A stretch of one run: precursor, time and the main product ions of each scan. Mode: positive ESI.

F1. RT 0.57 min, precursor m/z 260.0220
m/z: 84.0457; 84.0813; 85.0296; 86.0969; 95.0505; 99.0455; 103.9558; 105.9553; 121.9662; 123.9644; 131.9868; 132.1035; 133.9852; 144.9822; 146.9819; 157.1355; 175.0075; 177.0038; 197.1283; 238.0183; 242.1521; 243.1375; 244.0970
rel_int: 4; 3; 3; 10; 2; 2; 10; 3; 100; 28; 32; 3; 9; 9; 2; 2; 13; 4; 9; 3; 6; 3; 3

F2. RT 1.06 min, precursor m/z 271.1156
m/z: 85.0295; 85.0657; 87.0453; 89.0607; 95.0497; 95.0865; 97.0295; 97.0659; 99.0449; 102.0558; 103.0406; 109.0295; 109.0661; 114.0561; 114.0915; 116.0717; 121.0664; 123.0450; 123.0817; 125.0609; 127.0403; 127.0767; 132.1035; 135.0816; 137.0608; 149.0607; 151.0767; 152.1087; 153.0927; 165.0927; 181.0510; 183.1156; 187.0292; 213.0931; 229.1212; 271.1195
rel_int: 6; 3; 12; 6; 5; 4; 3; 4; 6; 3; 8; 3; 8; 4; 100; 3; 3; 4; 4; 4; 3; 3; 3; 3; 4; 3; 3; 8; 8; 3; 4; 3; 3; 3; 3; 76

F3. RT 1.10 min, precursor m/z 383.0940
m/z: 85.0297; 92.9888; 104.1083; 109.0296; 120.0822; 127.0403; 136.0746; 140.0681; 151.0764; 181.0510; 181.0853; 184.0752; 184.1296; 185.0418; 186.0461; 220.0730; 221.0417; 221.0802; 225.1117; 270.3160; 275.9675; 305.1607; 383.0927
rel_int: 1; 1; 1; 1; 1; 1; 1; 24; 1; 1; 1; 1; 1; 17; 1; 1; 14; 3; 2; 1; 1; 1; 100

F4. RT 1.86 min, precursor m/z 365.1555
m/z: 81.0713; 83.0503; 85.0297; 86.0977; 87.0451; 95.0504; 95.0866; 97.0293; 97.0659; 98.9762; 99.0453; 107.0867; 109.0658; 111.0822; 125.0609; 149.0970; 153.0547; 153.0925; 157.1351; 165.0921; 167.0702; 168.0758; 169.0759; 171.1028; 183.1033; 185.0808; 193.0517; 197.0821; 268.0750; 306.1652; 307.1644; 309.1364; 324.2032; 333.1469; 347.1672; 348.1778
rel_int: 7; 7; 8; 18; 8; 18; 8; 14; 6; 6; 9; 9; 9; 6; 16; 6; 34; 15; 13; 6; 41; 27; 6; 6; 6; 100; 7; 10; 23; 17; 7; 6; 13; 28; 100; 19

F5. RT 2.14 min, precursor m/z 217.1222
m/z: 81.0705; 87.0444; 93.0704; 95.0496; 95.0860; 105.0702; 107.0870; 119.0857; 121.0650; 123.0805; 131.0855; 135.0803; 143.0855; 145.1030; 147.0802; 156.0933; 157.1012; 159.0804; 160.0521; 161.0958; 171.1165; 172.0541; 172.1226; 173.1321; 175.0755; 175.1114; 181.1035; 183.1013; 184.0909; 187.0753; 189.0913; 189.1274; 199.0755; 199.1116; 200.1151; 217.1251
rel_int: 7; 8; 7; 16; 7; 7; 10; 22; 7; 24; 11; 10; 11; 6; 9; 16; 11; 13; 9; 11; 33; 11; 6; 9; 11; 8; 14; 11; 6; 18; 13; 10; 7; 100; 17; 51

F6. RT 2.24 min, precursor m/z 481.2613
m/z: 137.0595; 481.2613
rel_int: 2; 100

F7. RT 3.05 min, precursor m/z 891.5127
m/z: 81.0340; 891.5121
rel_int: 1; 100

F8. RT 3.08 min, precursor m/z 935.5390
m/z: 81.0347; 935.5383
rel_int: 1; 100

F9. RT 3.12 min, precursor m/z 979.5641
m/z: 81.0345; 979.5642
rel_int: 1; 100

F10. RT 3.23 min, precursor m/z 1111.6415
m/z: 79.0553; 81.0347; 81.0707; 90.9721; 95.0504; 95.0870; 137.0603; 151.0773; 167.0720; 181.0512; 226.9146; 235.1385; 371.8433; 629.2259; 631.8309; 710.0773; 994.0654; 1072.5950; 1096.5508; 1111.6436
rel_int: 1; 3; 1; 1; 1; 1; 1; 1; 1; 1; 1; 1; 1; 1; 1; 1; 1; 1; 1; 100

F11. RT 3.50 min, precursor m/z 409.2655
m/z: 81.0704; 83.0497; 85.0652; 93.0703; 95.0496; 95.0859; 99.0444; 105.0701; 107.0858; 109.0650; 109.1014; 111.0806; 119.0856; 121.1013; 123.0439; 123.0805; 125.0961; 127.0754; 127.1134; 133.1011; 135.0804; 137.0959; 139.0751; 143.1066; 145.1011; 149.0961; 151.1116; 153.0909; 155.1064; 161.0958; 163.1119; 165.0907; 167.1066; 181.1223; 257.0442; 409.2631
rel_int: 13; 10; 15; 18; 14; 15; 26; 9; 23; 19; 10; 15; 12; 14; 20; 21; 29; 10; 9; 13; 13; 10; 16; 10; 9; 14; 9; 13; 10; 10; 12; 14; 9; 9; 16; 100

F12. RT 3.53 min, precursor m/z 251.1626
m/z: 81.0704; 83.0497; 85.0652; 93.0703; 95.0505; 95.0859; 97.0652; 99.0444; 99.0807; 105.0702; 107.0857; 109.0650; 109.1014; 111.0808; 119.0857; 121.0650; 121.1012; 123.0806; 125.0960; 131.0856; 133.1011; 135.0821; 145.1008; 147.1185; 149.0961; 151.1116; 157.1012; 173.1348; 175.1116; 187.1480; 191.1426; 193.1220; 233.1173; 233.1526; 235.1324; 251.1614
rel_int: 6; 3; 8; 11; 6; 7; 3; 7; 4; 6; 8; 8; 5; 4; 6; 4; 4; 8; 8; 4; 10; 5; 5; 6; 4; 6; 4; 4; 11; 3; 4; 5; 3; 8; 4; 100

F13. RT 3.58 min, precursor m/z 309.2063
m/z: 81.0704; 83.0495; 85.0653; 93.0702; 95.0495; 95.0859; 99.0444; 99.0807; 105.0701; 107.0493; 107.0857; 109.0650; 109.1013; 111.0806; 119.0857; 121.1013; 123.0805; 125.0961; 133.0647; 133.1011; 135.0804; 137.0596; 137.0958; 145.1012; 147.0802; 147.1167; 149.0960; 151.1116; 161.0595; 162.0672; 163.1114; 205.1220; 235.0751; 273.1887; 291.1996; 309.2093
rel_int: 54; 45; 42; 69; 50; 67; 78; 47; 55; 60; 79; 71; 41; 45; 58; 48; 82; 66; 57; 49; 41; 80; 38; 41; 40; 43; 48; 40; 42; 52; 63; 46; 44; 50; 91; 100

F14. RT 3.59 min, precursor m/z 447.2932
m/z: 89.0601; 93.0703; 95.0495; 95.0860; 97.1015; 99.0444; 107.0857; 109.0650; 109.1015; 111.0809; 119.0857; 121.1015; 123.0805; 125.0961; 133.1013; 135.0803; 141.0908; 149.0961; 151.0754; 153.0905; 165.0905; 189.1142; 227.1272; 245.1419; 333.1719; 413.2168; 431.2359; 447.2924
rel_int: 1; 1; 1; 1; 1; 1; 1; 1; 1; 1; 1; 1; 1; 2; 1; 1; 1; 1; 1; 1; 1; 1; 1; 1; 1; 1; 1; 100

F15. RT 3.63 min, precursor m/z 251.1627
m/z: 81.0703; 85.0653; 93.0702; 95.0495; 95.0859; 99.0444; 99.0808; 105.0701; 107.0858; 109.0651; 109.1014; 111.0443; 111.0805; 119.0857; 121.0650; 121.1013; 123.0804; 125.0960; 127.0751; 133.1011; 135.0804; 135.1168; 137.0961; 145.1013; 147.1168; 149.0961; 151.1117; 157.1009; 169.1220; 173.1322; 175.1116; 191.1434; 193.1224; 215.1430; 233.1529; 251.1618
rel_int: 11; 13; 22; 7; 11; 8; 5; 9; 14; 11; 8; 14; 10; 8; 5; 7; 14; 12; 5; 19; 8; 6; 6; 6; 8; 7; 12; 5; 15; 5; 10; 5; 5; 7; 15; 100

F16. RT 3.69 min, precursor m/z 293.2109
m/z: 81.0704; 85.0653; 93.0702; 95.0495; 95.0859; 97.0652; 99.0444; 99.0807; 105.0701; 107.0858; 109.0650; 109.1013; 111.0807; 119.0856; 121.1012; 123.0804; 125.0960; 127.0753; 127.1116; 131.0856; 133.1010; 135.0804; 135.1166; 137.0960; 145.1009; 147.1165; 149.0959; 151.1115; 153.0908; 159.1165; 163.1115; 209.1170; 251.0464; 275.2044; 277.1860; 293.2151
rel_int: 79; 39; 76; 60; 94; 39; 71; 54; 57; 100; 57; 49; 71; 73; 71; 66; 63; 60; 54; 47; 62; 42; 39; 45; 55; 54; 68; 57; 44; 43; 47; 38; 71; 80; 53; 84

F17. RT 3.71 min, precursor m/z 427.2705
m/z: 81.0704; 83.0497; 85.0653; 89.0600; 93.0703; 95.0495; 95.0859; 97.0652; 97.1025; 99.0444; 99.0819; 105.0701; 107.0857; 109.0662; 109.1027; 111.0807; 119.0857; 121.1012; 123.0440; 123.0805; 125.0962; 127.0754; 131.0856; 133.1012; 135.0821; 137.0961; 143.1065; 147.1169; 149.0980; 151.1119; 153.0929; 163.1138; 165.0909; 167.1088; 275.1276; 427.2768
rel_int: 60; 65; 40; 34; 100; 64; 53; 40; 31; 93; 42; 45; 96; 92; 41; 46; 46; 42; 41; 62; 88; 51; 33; 53; 32; 33; 32; 36; 36; 31; 36; 36; 34; 36; 42; 41

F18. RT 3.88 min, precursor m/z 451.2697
m/z: 81.0704; 83.0495; 89.0602; 93.0703; 95.0496; 95.0858; 97.0652; 99.0444; 105.0702; 107.0859; 109.0650; 109.1013; 111.0807; 119.0857; 121.1014; 123.0425; 123.0806; 125.0600; 125.0976; 133.0860; 133.1011; 135.0802; 137.0598; 145.1010; 149.0957; 153.0911; 163.1118; 165.0912; 167.1063; 183.1039; 249.1466; 291.1570; 309.1660; 433.2585; 434.2619; 451.2685
rel_int: 6; 3; 5; 5; 4; 6; 3; 8; 4; 7; 6; 5; 4; 4; 4; 4; 7; 3; 8; 3; 4; 3; 8; 4; 4; 4; 3; 4; 3; 4; 3; 4; 6; 9; 4; 100

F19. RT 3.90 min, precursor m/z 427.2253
m/z: 81.0704; 83.0496; 93.0703; 95.0497; 95.0859; 97.0651; 97.1016; 99.0444; 107.0858; 109.0651; 109.1014; 111.0807; 119.0857; 121.1014; 123.0441; 123.0806; 125.0962; 127.0753; 127.1119; 133.1027; 135.0806; 137.0962; 145.1012; 147.1165; 149.0960; 153.0909; 155.1066; 163.1138; 165.0912; 167.1062; 183.1040; 205.1226; 223.1360; 275.1317; 375.2568; 427.2278
rel_int: 13; 10; 11; 9; 13; 7; 9; 19; 17; 13; 10; 8; 9; 11; 9; 11; 19; 7; 8; 9; 9; 8; 6; 6; 8; 9; 7; 8; 8; 7; 6; 8; 10; 7; 7; 100

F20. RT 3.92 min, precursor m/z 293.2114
m/z: 79.0548; 81.0704; 85.0653; 91.0546; 93.0703; 95.0496; 95.0859; 97.0652; 99.0444; 99.0808; 105.0701; 107.0858; 109.0651; 109.1014; 111.0807; 119.0856; 121.1012; 123.0805; 125.0963; 127.1118; 131.0855; 133.1011; 135.1165; 137.0960; 145.1011; 147.1167; 149.0960; 151.1115; 159.1166; 163.1114; 206.1535; 233.1329; 275.1678; 275.2045; 277.2200; 293.2155
rel_int: 37; 71; 37; 53; 85; 45; 92; 36; 63; 52; 65; 90; 46; 75; 50; 58; 62; 70; 49; 38; 43; 74; 43; 49; 49; 57; 68; 69; 44; 37; 50; 37; 41; 98; 47; 100

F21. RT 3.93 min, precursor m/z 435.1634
m/z: 81.0704; 91.0548; 93.0702; 95.0495; 95.0859; 99.0445; 105.0704; 107.0856; 109.0651; 109.1013; 111.0810; 119.0857; 121.0650; 121.1015; 123.0806; 125.0961; 127.0753; 133.1012; 135.0802; 149.0594; 149.0961; 153.0908; 165.0907; 167.0701; 177.0545; 181.0492; 181.0854; 183.1036; 191.0704; 208.0728; 209.0803; 226.0828; 293.1402; 377.2307; 417.2711; 435.1629
rel_int: 2; 2; 4; 3; 3; 5; 2; 4; 4; 3; 2; 3; 3; 3; 3; 6; 3; 2; 2; 5; 3; 4; 3; 6; 4; 7; 4; 2; 2; 5; 6; 2; 3; 4; 3; 100

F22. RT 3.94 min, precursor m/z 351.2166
m/z: 79.0547; 81.0703; 85.0654; 93.0703; 95.0496; 95.0859; 97.0652; 99.0444; 105.0703; 107.0858; 109.0648; 109.1015; 111.0806; 119.0857; 121.0649; 121.1014; 123.0805; 125.0597; 125.0976; 133.1010; 135.0801; 137.0960; 139.0753; 145.0862; 145.1009; 147.1169; 149.0961; 151.1114; 153.0912; 163.1113; 165.0907; 183.1037; 191.1061; 209.1173; 333.2110; 351.2200
rel_int: 5; 10; 6; 11; 7; 12; 5; 12; 7; 13; 7; 7; 7; 9; 5; 10; 10; 5; 10; 6; 6; 6; 5; 6; 6; 7; 8; 5; 7; 7; 8; 5; 6; 10; 8; 100

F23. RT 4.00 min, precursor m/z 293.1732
m/z: 81.0704; 85.0653; 93.0703; 95.0495; 95.0859; 97.0651; 99.0444; 99.0808; 105.0702; 107.0857; 109.0651; 109.1014; 111.0806; 119.0856; 121.1012; 123.0420; 123.0806; 125.0962; 127.0755; 127.1117; 131.0854; 133.1012; 135.0802; 135.1167; 137.0961; 145.1010; 147.1167; 149.0961; 151.1117; 159.1167; 163.1137; 183.1031; 275.1675; 275.2044; 277.1836; 293.1771
rel_int: 37; 21; 46; 23; 49; 22; 40; 26; 25; 45; 25; 29; 30; 34; 29; 25; 37; 29; 18; 18; 19; 32; 23; 21; 24; 22; 32; 26; 29; 22; 18; 21; 26; 32; 19; 100

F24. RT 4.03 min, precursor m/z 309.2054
m/z: 81.0704; 83.0505; 85.0653; 93.0703; 95.0495; 95.0859; 97.0651; 99.0455; 99.0808; 105.0702; 107.0870; 109.0650; 109.1014; 111.0806; 119.0871; 121.1013; 123.0805; 125.0961; 131.0857; 133.1011; 135.0804; 135.1167; 137.0960; 145.1010; 147.1166; 149.0959; 151.1116; 153.0930; 155.1066; 163.1116; 165.0932; 273.1890; 275.2047; 291.2010; 293.1791; 293.2155
rel_int: 81; 32; 36; 73; 47; 86; 40; 82; 57; 50; 89; 60; 49; 42; 55; 52; 74; 65; 34; 58; 49; 33; 43; 41; 55; 50; 52; 31; 32; 37; 33; 53; 50; 100; 33; 44

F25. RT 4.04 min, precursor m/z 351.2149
m/z: 81.0704; 85.0653; 93.0703; 95.0495; 95.0859; 99.0444; 99.0819; 105.0714; 107.0858; 109.0652; 109.1016; 111.0819; 113.0963; 119.0871; 121.1013; 123.0805; 125.0963; 127.0754; 133.1027; 135.0805; 139.0519; 141.0909; 145.1031; 147.1187; 149.0961; 151.0756; 151.1135; 153.0910; 159.1190; 163.1115; 165.0910; 165.1274; 167.1087; 183.1041; 333.2115; 351.2138
rel_int: 12; 7; 13; 9; 24; 14; 7; 8; 15; 12; 9; 8; 6; 9; 11; 13; 11; 6; 9; 7; 10; 7; 7; 6; 7; 6; 6; 7; 6; 6; 8; 6; 6; 7; 8; 100

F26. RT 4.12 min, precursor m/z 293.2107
m/z: 79.0547; 81.0704; 83.0860; 93.0703; 95.0495; 95.0859; 99.0444; 99.0808; 105.0702; 107.0858; 109.0651; 109.1014; 111.0807; 119.0856; 121.1013; 123.0805; 125.0962; 127.1118; 131.0854; 133.1011; 135.0804; 135.1168; 137.0960; 145.1011; 147.1168; 149.0960; 151.1116; 155.1063; 159.1169; 163.1138; 165.1273; 177.1272; 259.1731; 275.2047; 277.1844; 277.2203
rel_int: 25; 50; 19; 56; 76; 54; 29; 36; 29; 63; 26; 44; 21; 37; 39; 33; 30; 25; 23; 41; 22; 31; 28; 29; 27; 43; 100; 19; 29; 33; 28; 24; 20; 55; 24; 37

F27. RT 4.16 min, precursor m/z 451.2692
m/z: 81.0704; 83.0497; 89.0602; 93.0703; 95.0496; 95.0858; 97.0653; 99.0443; 105.0701; 107.0859; 109.0650; 109.1015; 111.0810; 119.0858; 121.1012; 123.0424; 123.0807; 125.0600; 125.0962; 133.1013; 135.0804; 137.0597; 145.1011; 149.0959; 153.0909; 163.1116; 165.0907; 171.0805; 183.1032; 191.1052; 193.1203; 227.1266; 350.2688; 351.2144; 433.2583; 451.2730
rel_int: 14; 10; 12; 15; 11; 17; 10; 12; 10; 15; 10; 14; 11; 9; 10; 7; 13; 7; 21; 12; 11; 14; 10; 11; 7; 9; 9; 10; 8; 8; 10; 16; 20; 16; 11; 100

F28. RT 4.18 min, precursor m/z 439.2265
m/z: 81.0713; 83.0497; 83.0861; 93.0703; 95.0496; 95.0860; 97.0662; 99.0456; 105.0703; 107.0858; 109.0652; 109.1015; 111.0807; 119.0858; 121.1014; 123.0807; 125.0977; 127.0771; 131.0858; 133.1012; 135.0806; 135.1186; 137.0978; 143.0856; 145.1014; 147.1167; 149.0960; 153.0915; 163.1116; 167.1067; 195.1002; 201.1277; 211.0942; 213.1116; 227.1275; 251.1253
rel_int: 72; 44; 39; 80; 84; 100; 44; 68; 41; 79; 71; 68; 55; 47; 56; 51; 70; 45; 35; 57; 40; 45; 35; 48; 53; 39; 60; 36; 68; 39; 37; 35; 50; 46; 64; 45

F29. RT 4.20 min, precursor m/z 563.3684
m/z: 79.0557; 81.0714; 83.0505; 83.0862; 87.0456; 89.0613; 93.0715; 95.0507; 95.0872; 97.0663; 97.1028; 99.0457; 107.0872; 109.0664; 109.1028; 111.0823; 121.1031; 123.0823; 125.0979; 133.0879; 137.0616; 143.0722; 143.1087; 149.0983; 153.0932; 163.1142; 167.0724; 175.0975; 189.1149; 199.0990; 213.1154; 227.1315; 245.1421; 371.1501; 387.2455; 447.2827
rel_int: 17; 34; 21; 24; 30; 100; 27; 20; 28; 19; 35; 31; 40; 29; 26; 25; 20; 40; 71; 62; 21; 20; 25; 23; 20; 20; 17; 23; 36; 30; 47; 48; 25; 26; 17; 22

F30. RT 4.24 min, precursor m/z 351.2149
m/z: 81.0704; 85.0653; 93.0703; 95.0496; 95.0859; 97.0652; 99.0445; 99.0808; 105.0702; 107.0858; 109.0651; 109.1013; 111.0807; 119.0858; 121.1013; 123.0806; 125.0963; 131.0872; 133.1011; 135.0802; 135.1169; 137.0961; 145.1011; 147.1164; 149.0961; 149.1326; 151.1117; 153.0909; 159.1167; 163.1120; 165.0910; 167.1071; 193.1228; 315.2001; 333.2104; 351.2141
rel_int: 8; 5; 11; 5; 9; 4; 11; 4; 5; 8; 7; 7; 5; 6; 6; 6; 6; 4; 6; 4; 4; 4; 4; 5; 4; 3; 4; 4; 4; 3; 4; 4; 3; 3; 7; 100

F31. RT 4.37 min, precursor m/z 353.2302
m/z: 79.0548; 81.0704; 83.0861; 91.0556; 93.0703; 95.0496; 95.0859; 97.0651; 97.1015; 99.0444; 99.0818; 105.0701; 107.0858; 109.0650; 109.1027; 111.0805; 119.0857; 121.1013; 123.0805; 125.0976; 131.0855; 133.1011; 135.0804; 135.1185; 137.0959; 145.1010; 147.1170; 149.0959; 149.1344; 151.1116; 153.0929; 163.1117; 167.1064; 189.1120; 261.2216; 353.2294
rel_int: 7; 16; 8; 7; 21; 6; 17; 6; 10; 7; 5; 7; 86; 8; 11; 9; 8; 19; 7; 16; 5; 7; 6; 8; 5; 5; 7; 18; 7; 6; 6; 6; 100; 15; 7; 54

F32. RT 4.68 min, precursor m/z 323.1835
m/z: 81.0704; 83.0861; 85.0653; 93.0703; 95.0859; 99.0444; 99.0807; 105.0701; 107.0857; 109.0650; 109.1013; 119.0855; 121.1012; 123.0820; 127.1119; 133.1028; 135.0804; 135.1169; 140.0374; 145.1011; 147.1167; 151.1117; 153.0908; 159.1166; 161.1323; 167.1063; 173.1324; 189.1299; 191.1063; 207.1374; 262.2137; 287.2048; 289.2205; 305.2159; 307.2319; 323.1824
rel_int: 18; 8; 15; 24; 20; 9; 8; 13; 21; 9; 15; 12; 12; 8; 10; 13; 15; 10; 20; 12; 19; 9; 22; 9; 17; 8; 8; 10; 7; 14; 14; 15; 17; 11; 9; 100

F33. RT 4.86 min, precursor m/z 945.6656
m/z: 268.2233; 268.2364; 268.2632; 269.2664; 371.3262; 372.3297; 393.3081
rel_int: 3; 5; 100; 20; 12; 3; 4

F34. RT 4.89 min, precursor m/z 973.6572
m/z: 268.2630; 269.2662; 371.3261; 372.3294
rel_int: 100; 18; 11; 3

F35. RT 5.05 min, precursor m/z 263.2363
m/z: 79.0555; 81.0704; 83.0868; 93.0703; 95.0859; 97.0652; 97.1015; 99.0808; 105.0337; 105.0701; 107.0857; 109.0651; 109.1014; 111.0807; 119.0857; 121.1013; 123.1170; 131.0856; 133.1012; 135.0803; 135.1168; 145.1029; 147.1166; 149.1323; 150.9839; 153.0909; 159.1188; 161.1322; 163.1482; 167.1064; 175.1480; 203.1791; 207.1378; 245.1899; 245.2262; 247.1691
rel_int: 16; 79; 15; 40; 100; 15; 13; 12; 13; 27; 51; 14; 72; 21; 35; 57; 33; 12; 42; 13; 43; 13; 37; 33; 14; 15; 13; 28; 17; 13; 15; 22; 14; 13; 42; 15

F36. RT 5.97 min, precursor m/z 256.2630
m/z: 81.0712; 83.0860; 84.0813; 85.1017; 95.0859; 97.1015; 98.0970; 109.1027; 110.0725; 111.1183; 238.2526
rel_int: 19; 90; 100; 20; 25; 59; 21; 13; 8; 13; 33

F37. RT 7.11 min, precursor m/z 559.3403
m/z: 85.0772; 87.0454; 89.0610; 95.0495; 117.0924; 127.0214; 128.9245; 149.0979; 183.0841; 188.9794; 204.9541; 222.9343; 222.9441; 222.9643; 223.9669; 224.9643; 261.0169; 278.9844; 278.9986; 279.0267; 280.0300; 281.0287; 335.0891; 336.0981; 447.3539
rel_int: 3; 3; 3; 4; 4; 4; 5; 6; 4; 3; 7; 2; 3; 66; 6; 4; 4; 4; 5; 100; 14; 5; 16; 2; 3

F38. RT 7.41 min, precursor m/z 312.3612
m/z: 81.0708; 85.0775; 85.1025; 89.0604; 90.9778; 91.0557; 95.0867; 107.9683; 110.0723; 124.0883; 133.0875; 146.9996; 149.0248; 158.9658; 165.0104; 167.0091; 174.0105; 177.1147; 187.0991; 239.1528; 240.1542; 268.2631; 269.2711; 271.1692; 312.3618
rel_int: 1; 1; 2; 6; 2; 5; 2; 5; 1; 1; 4; 1; 2; 1; 4; 1; 2; 1; 1; 5; 1; 27; 5; 3; 100

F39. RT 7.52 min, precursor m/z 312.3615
m/z: 77.0233; 85.0774; 85.1025; 89.0610; 90.9778; 91.0557; 95.0866; 95.9416; 97.0774; 107.9613; 107.9672; 109.0774; 110.0725; 111.0926; 133.0874; 137.0828; 149.0249; 151.0875; 165.0097; 177.1139; 239.1523; 268.2368; 268.2630; 269.2703; 271.1710; 288.2984; 312.3619
rel_int: 1; 1; 3; 3; 3; 4; 1; 1; 1; 1; 6; 1; 1; 1; 3; 1; 1; 1; 1; 1; 5; 2; 26; 3; 3; 1; 100

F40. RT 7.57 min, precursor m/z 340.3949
m/z: 85.0765; 87.0451; 197.0980; 283.2654; 295.8964; 296.2949; 297.3036; 301.1401; 308.9016; 340.3934
rel_int: 16; 3; 1; 2; 2; 10; 1; 8; 1; 100

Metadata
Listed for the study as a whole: Homo sapiens, environmental samples
Acquired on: Orbitrap (Q-Exactive)
Study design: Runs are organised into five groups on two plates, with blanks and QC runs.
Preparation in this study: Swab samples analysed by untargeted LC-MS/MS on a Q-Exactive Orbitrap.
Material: swab
